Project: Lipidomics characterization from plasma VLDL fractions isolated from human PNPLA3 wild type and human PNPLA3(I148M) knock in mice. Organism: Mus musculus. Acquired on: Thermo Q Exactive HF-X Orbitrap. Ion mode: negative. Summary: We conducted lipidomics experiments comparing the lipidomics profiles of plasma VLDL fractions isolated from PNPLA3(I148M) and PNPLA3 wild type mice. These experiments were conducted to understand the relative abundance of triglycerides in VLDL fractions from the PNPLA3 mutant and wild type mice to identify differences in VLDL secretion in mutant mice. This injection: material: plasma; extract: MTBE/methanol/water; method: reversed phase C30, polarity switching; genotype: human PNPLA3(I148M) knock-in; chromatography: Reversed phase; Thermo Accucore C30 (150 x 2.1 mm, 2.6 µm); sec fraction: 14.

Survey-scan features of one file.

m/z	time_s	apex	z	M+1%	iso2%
640.8106	986	7.7e4	-	-	-
337.9064	986	7.6e4	-	-	-
656.8854	986	7.4e4	-	-	-
386.1303	986	5.7e4	-	-	-
690.9562	986	7.3e4	-	-	-
500.9058	986	4.8e4	-	-	-
731.6227	987	7.9e4	-	-	-
414.1247	988	8.8e4	-	-	-
315.0822	988	8.1e4	-	-	-
232.9319	989	8.5e4	-	-	-
756.9454	990	9.5e4	-	-	-
290.1194	991	8.3e4	-	-	-
262.9895	991	8.2e4	-	-	-
372.1271	991	7.7e4	-	-	-
230.0971	991	4.1e4	-	-	-
248.8269	992	1.1e5	-	-	-
482.4660	992	5.7e4	-	-	-
499.4357	993	7.7e4	-	-	-
236.9297	993	1.5e5	-	-	-
920.9513	993	6.0e4	-	-	-
353.9548	994	1.2e5	-	-	-
288.9364	994	9.0e4	-	-	-
582.9089	995	8.1e4	-	-	-
317.9656	995	8.0e4	-	-	-
455.4114	995	7.1e4	-	-	-
539.5055	995	6.8e4	-	-	-
552.8769	996	1.4e5	-	-	-
247.7958	996	9.6e4	-	-	-
840.9456	996	9.1e4	-	-	-
523.5096	996	7.4e4	-	-	-
552.9429	996	6.5e4	-	-	-
212.9106	997	1.9e5	-	-	-
371.9015	997	9.2e4	-	-	-
228.9053	997	8.7e4	-	-	-
484.9548	998	8.0e4	-	-	-
814.6011	998	7.0e4	-	-	-
241.0949	998	6.9e4	-	-	-
300.0813	998	6.7e4	-	-	-
218.0780	999	1.1e5	-	-	-
656.8233	999	1.1e5	-	-	-
